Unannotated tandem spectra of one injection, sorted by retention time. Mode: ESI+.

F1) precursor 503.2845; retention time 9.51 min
mz,intensity
107.084,73
117.092,82
148.937,93
169.077,84
199.070,96
411.265,82
416.229,70
457.270,114
460.986,84
491.260,82
500.451,111
501.259,84
501.342,102
503.280,999

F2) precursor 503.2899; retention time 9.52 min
mz,intensity
80.951,531
168.075,379
220.077,291
251.253,316
286.810,329
325.202,329
333.053,316
333.119,291
341.188,405
399.237,493
457.272,999
500.317,354
501.306,531
501.379,303

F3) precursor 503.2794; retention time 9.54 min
mz,intensity
80.947,63
107.965,63
121.031,57
263.167,57
309.277,53
375.838,53
400.245,55
430.370,57
457.277,124
459.323,109
500.330,53
501.340,162
501.739,51
503.283,999

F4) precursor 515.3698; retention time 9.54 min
mz,intensity
123.082,587
136.083,617
171.014,910
185.943,705
188.914,910
190.903,735
217.017,617
253.139,969
267.115,793
335.084,999
432.024,646
456.986,793
470.295,675
513.374,617

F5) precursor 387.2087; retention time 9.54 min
mz,intensity
80.950,387
102.089,316
169.093,234
174.994,296
178.105,367
207.172,346
371.229,234
385.261,999

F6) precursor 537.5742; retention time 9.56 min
mz,intensity
81.033,94
87.042,81
160.015,84
281.301,205
282.281,999
284.298,245
286.269,86
343.825,78
467.832,86
479.328,75
481.069,94
535.274,75
535.559,86
537.580,480

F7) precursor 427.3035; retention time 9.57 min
mz,intensity
117.090,692
189.092,743
301.173,999
381.301,563
382.278,410
401.956,461
408.296,615
413.182,461
425.271,512
425.316,487
425.503,538

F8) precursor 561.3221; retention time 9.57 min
mz,intensity
124.090,64
135.121,78
233.175,47
282.281,100
310.309,243
327.342,47
415.221,53
495.264,76
547.573,55
558.385,47
559.280,91
559.383,661
559.515,212
561.324,999

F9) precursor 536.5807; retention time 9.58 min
mz,intensity
85.101,40
87.042,34
101.067,42
145.088,35
167.084,34
173.874,38
281.303,57
282.234,43
282.280,367
283.283,49
299.305,38
300.311,49
387.233,40
536.579,999

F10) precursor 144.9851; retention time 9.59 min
mz,intensity
121.966,999
131.962,230

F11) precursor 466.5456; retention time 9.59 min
mz,intensity
89.058,358
101.101,582
113.130,373
149.084,358
159.111,388
163.136,417
214.177,388
216.054,358
234.999,417
239.155,999
267.144,775
421.358,417
451.333,492
464.081,551

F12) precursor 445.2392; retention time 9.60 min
mz,intensity
111.121,84
225.043,66
274.107,60
299.142,73
341.186,107
359.030,79
399.234,176
423.728,58
442.751,81
443.137,110
443.299,184
443.334,336
445.244,999

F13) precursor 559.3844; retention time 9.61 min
mz,intensity
188.125,105
203.130,108
253.264,81
261.167,105
344.779,71
345.178,98
504.305,71
505.290,78
514.007,108
542.376,101
556.379,152
557.382,81
557.434,95
559.383,999

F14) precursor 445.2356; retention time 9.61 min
mz,intensity
88.907,93
146.050,79
255.158,61
256.904,52
257.228,69
277.072,79
324.868,86
399.224,103
425.295,54
439.983,59
443.261,93
443.292,167
443.335,277
445.239,999

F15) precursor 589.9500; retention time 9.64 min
mz,intensity
82.947,272
145.084,309
190.897,745
269.243,372
283.259,790
284.270,400
292.307,263
307.719,291
310.312,627
317.842,263
411.323,254
473.500,254
587.418,382
587.547,999

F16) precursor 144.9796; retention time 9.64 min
mz,intensity
103.953,46
118.086,84
121.966,999
131.961,134
144.983,482

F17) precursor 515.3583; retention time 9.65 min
mz,intensity
132.108,83
176.104,83
190.907,124
208.911,77
274.967,121
290.820,74
291.116,72
297.132,66
469.334,118
489.810,72
512.390,124
512.426,96
513.511,88
515.354,999

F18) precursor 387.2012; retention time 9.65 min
mz,intensity
80.951,95
149.131,60
154.131,75
157.107,107
199.146,55
224.127,75
283.147,77
338.347,57
340.350,55
341.193,157
371.136,65
385.249,467
385.298,70
387.197,999

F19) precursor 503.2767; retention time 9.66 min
mz,intensity
185.040,74
338.874,53
397.236,55
399.252,45
434.105,60
441.305,79
457.264,116
458.276,71
500.429,74
501.226,97
501.339,150
503.284,999

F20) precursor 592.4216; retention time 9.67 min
mz,intensity
117.089,76
189.140,76
283.263,145
284.271,67
299.222,67
309.311,72
310.310,131
311.294,194
319.172,67
495.654,76
588.886,91
589.456,80
589.621,72
592.424,999

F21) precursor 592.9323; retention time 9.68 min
mz,intensity
192.005,424
203.131,313
252.263,303
255.260,262
269.817,272
283.265,353
309.319,393
310.308,999
311.303,373
327.339,414
464.346,272
590.451,363
591.339,363
592.941,363

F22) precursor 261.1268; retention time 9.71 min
mz,intensity
90.978,74
202.085,50
231.010,59
261.130,999

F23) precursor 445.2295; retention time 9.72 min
mz,intensity
89.055,272
107.965,163
125.019,272
218.208,381
335.223,236
399.238,717
431.090,272
443.317,999
443.391,172

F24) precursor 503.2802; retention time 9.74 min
mz,intensity
123.010,41
149.117,48
160.079,52
204.123,62
217.195,36
318.140,51
355.732,43
399.254,59
424.985,52
457.282,123
487.268,48
501.332,139
501.531,54
503.283,999

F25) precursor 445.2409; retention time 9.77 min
mz,intensity
90.975,96
269.247,63
291.184,61
327.216,74
331.201,47
399.257,72
400.236,52
417.371,88
443.067,69
443.326,578
445.244,999

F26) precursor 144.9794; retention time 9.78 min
mz,intensity
84.945,37
121.944,49
121.965,999
131.960,184
144.982,322

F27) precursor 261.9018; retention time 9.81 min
mz,intensity
188.977,832
192.872,860
206.117,971
214.128,805
217.748,694
257.893,555
260.136,527
260.164,999

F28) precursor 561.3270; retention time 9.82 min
mz,intensity
99.082,69
251.244,62
252.224,88
282.287,76
310.305,193
311.238,62
516.268,67
519.027,76
522.797,76
538.007,69
559.294,93
559.381,999
559.517,250
561.322,899

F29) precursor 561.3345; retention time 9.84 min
mz,intensity
133.102,60
157.120,58
165.096,51
173.129,60
179.112,56
181.940,49
196.849,56
282.278,60
310.321,67
446.232,60
515.320,90
559.382,865
559.514,199
561.327,999

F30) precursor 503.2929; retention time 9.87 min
mz,intensity
121.101,762
171.168,868
190.889,447
296.192,552
311.180,762
357.183,710
381.181,500
411.259,631
437.194,684
457.289,999
458.278,894
485.350,473
500.254,526
501.354,605

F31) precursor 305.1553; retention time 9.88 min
mz,intensity
266.851,108
305.158,999

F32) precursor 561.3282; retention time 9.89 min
mz,intensity
99.082,72
100.901,42
135.968,41
282.223,44
310.304,59
327.344,75
332.830,52
491.923,54
515.319,107
559.303,73
559.373,731
559.516,241
559.586,42
561.321,999

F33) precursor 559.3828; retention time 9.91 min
mz,intensity
87.045,145
175.089,88
188.980,74
239.130,67
311.297,110
312.292,53
320.207,67
373.216,61
399.227,49
469.307,61
515.311,127
556.534,141
557.381,102
559.381,999

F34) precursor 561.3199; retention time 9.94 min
mz,intensity
226.114,46
310.307,106
313.188,43
352.299,53
413.274,67
458.311,70
515.321,118
531.592,79
558.385,70
558.596,60
559.329,94
559.383,696
559.519,185
561.328,999

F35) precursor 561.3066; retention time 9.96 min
mz,intensity
124.086,81
162.987,87
170.090,100
188.105,100
275.087,68
281.288,81
282.285,97
310.312,77
397.022,106
399.222,84
433.229,74
516.333,129
559.382,999
559.526,222

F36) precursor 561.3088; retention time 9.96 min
mz,intensity
158.965,37
175.129,45
282.285,34
310.322,77
419.270,34
512.961,42
515.321,110
516.267,43
541.448,42
558.375,98
558.557,34
559.322,100
559.383,999
559.512,266

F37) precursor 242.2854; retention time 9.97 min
mz,intensity
85.100,102
116.969,25
186.220,39
202.104,30
208.893,46
224.761,39
242.286,999

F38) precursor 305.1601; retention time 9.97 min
mz,intensity
129.045,513
189.050,999

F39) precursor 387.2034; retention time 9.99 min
mz,intensity
93.070,65
216.923,42
263.045,100
295.181,72
328.075,56
343.809,56
385.250,189
385.285,56
387.199,999

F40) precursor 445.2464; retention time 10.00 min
mz,intensity
285.132,440
295.181,406
357.181,355
381.182,355
399.224,999
425.293,491
440.195,457
442.452,389
443.265,542
443.327,999

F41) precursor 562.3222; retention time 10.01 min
mz,intensity
162.997,69
235.184,64
281.287,61
282.280,238
310.313,209
362.018,96
457.278,103
515.321,137
559.380,999
559.473,113
559.515,118
559.859,79
560.390,596
560.439,81

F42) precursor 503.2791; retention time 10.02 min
mz,intensity
90.975,122
158.986,44
169.949,64
218.144,56
353.231,44
403.072,38
411.274,44
413.197,40
457.273,50
458.306,60
501.262,44
501.325,58
501.374,38
503.286,999

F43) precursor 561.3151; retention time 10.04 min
mz,intensity
124.041,72
147.100,74
282.285,116
331.261,72
399.229,72
404.462,67
515.323,146
532.883,76
557.928,69
558.413,65
559.303,141
559.381,999
559.525,347
561.323,895

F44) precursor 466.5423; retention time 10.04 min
mz,intensity
81.029,805
133.082,838
205.085,934
205.209,999
223.062,805
228.196,709
239.144,805
257.259,934
283.169,644
296.898,677
345.247,709
391.708,838
408.228,838
464.974,741

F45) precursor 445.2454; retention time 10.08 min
mz,intensity
158.964,40
208.894,46
213.167,48
250.111,55
260.921,46
309.199,53
329.059,39
353.232,37
399.232,127
400.242,46
443.296,61
443.333,222
445.241,999

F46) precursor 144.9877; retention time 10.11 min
mz,intensity
100.955,24
116.974,47
117.978,37
121.966,999
122.966,37
131.959,195

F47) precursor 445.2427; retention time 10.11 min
mz,intensity
117.088,75
191.137,84
216.929,63
219.005,57
342.196,75
387.195,78
399.205,111
399.234,120
402.247,105
406.028,60
427.287,60
443.297,292
443.334,184
445.245,999

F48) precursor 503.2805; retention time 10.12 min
mz,intensity
97.066,91
207.016,100
231.111,89
311.294,137
317.191,82
324.967,55
437.233,68
457.289,182
460.430,75
464.969,61
471.155,71
501.244,52
501.341,93
503.284,999

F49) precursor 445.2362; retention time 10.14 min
mz,intensity
274.178,45
335.187,32
358.210,174
399.234,67
420.836,32
442.290,32
443.254,59
443.299,162
443.334,170
445.241,999

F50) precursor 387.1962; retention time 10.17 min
mz,intensity
81.070,59
138.063,49
299.143,49
341.184,105
385.283,134
387.197,999

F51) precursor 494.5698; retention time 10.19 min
mz,intensity
158.961,82
197.893,33
242.288,40
251.052,49
273.800,58
283.182,69
299.303,33
326.873,36
336.814,35
377.790,45
381.339,42
403.872,69
489.797,55
494.568,999

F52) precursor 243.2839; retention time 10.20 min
mz,intensity
85.100,743
148.965,162
197.970,125
228.896,206
243.285,999

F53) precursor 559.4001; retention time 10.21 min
mz,intensity
87.047,999
88.048,329
179.118,364
284.267,317
312.270,317
421.062,341
515.318,400
534.977,364
556.363,717
556.529,329
557.016,294
557.377,411
557.457,540
557.530,317

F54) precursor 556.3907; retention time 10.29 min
mz,intensity
87.046,625
88.046,233
133.079,243
261.185,355
283.267,215
297.081,280
311.298,233
371.035,290
470.839,280
509.410,336
510.423,411
535.555,336
553.821,439
554.425,999

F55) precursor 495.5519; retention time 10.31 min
mz,intensity
87.041,470
90.977,431
203.097,490
242.245,999
270.304,548
309.813,509
326.819,509
361.346,490
453.317,627
457.362,607
473.006,411
480.044,450
493.233,744
493.304,548

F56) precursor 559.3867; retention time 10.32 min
mz,intensity
87.043,118
138.978,103
203.131,91
258.989,94
261.168,109
263.177,118
311.295,97
429.262,85
457.283,143
515.311,252
543.347,82
556.527,109
557.382,161
559.379,999

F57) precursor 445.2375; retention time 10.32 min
mz,intensity
90.974,43
215.091,56
276.027,54
283.039,46
329.996,50
386.990,35
399.236,141
400.234,191
443.280,54
443.319,87
445.236,999

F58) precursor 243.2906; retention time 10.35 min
mz,intensity
85.101,999
135.989,505
214.138,320
228.890,320

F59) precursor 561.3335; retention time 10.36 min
mz,intensity
83.073,111
87.043,86
197.083,93
282.282,240
401.761,111
414.887,100
462.450,97
463.372,79
513.341,82
515.332,132
559.139,118
559.336,487
559.386,999
559.532,308

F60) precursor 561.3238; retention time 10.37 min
mz,intensity
95.089,46
222.972,60
237.824,47
315.067,47
330.834,47
341.869,56
394.961,46
515.336,116
516.323,47
559.308,83
559.385,799
559.477,55
559.515,160
561.328,999

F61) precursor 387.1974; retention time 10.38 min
mz,intensity
191.039,39
221.028,61
313.207,54
339.234,78
341.190,227
371.226,49
383.369,119
385.261,188
387.197,999

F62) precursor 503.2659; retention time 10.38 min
mz,intensity
90.976,260
169.041,185
201.088,202
289.248,252
350.952,277
375.254,210
399.226,143
431.158,151
457.286,999
501.371,151

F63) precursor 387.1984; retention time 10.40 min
mz,intensity
227.085,120
263.245,56
341.194,93
341.976,69
385.257,252
385.289,104
387.196,999

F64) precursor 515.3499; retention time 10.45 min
mz,intensity
291.090,59
341.247,56
408.782,35
469.310,39
472.944,46
489.740,43
495.769,41
507.612,67
512.513,48
513.346,85
515.354,999

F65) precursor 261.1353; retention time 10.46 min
mz,intensity
90.976,999
147.079,576
221.143,442
244.161,327
256.890,384

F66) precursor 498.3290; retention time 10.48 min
mz,intensity
87.044,215
88.045,175
98.982,79
203.129,183
289.831,71
317.167,54
318.784,48
333.005,73
381.306,104
457.274,166
481.205,51
495.567,999
496.570,198
498.328,121

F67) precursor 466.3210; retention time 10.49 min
mz,intensity
90.973,610
133.087,860
141.169,610
177.113,638
207.016,804
210.882,888
253.037,721
267.150,999
282.205,666
316.198,694
397.213,777
423.341,888
427.026,860
451.328,804

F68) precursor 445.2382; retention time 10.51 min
mz,intensity
216.922,49
343.199,63
362.980,63
399.168,44
399.244,61
401.235,70
443.139,63
443.297,169
443.347,218
445.237,999

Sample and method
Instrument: maXis
Study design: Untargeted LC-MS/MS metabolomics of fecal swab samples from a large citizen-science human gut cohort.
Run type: blank
Study: AmericanGut3K dataset
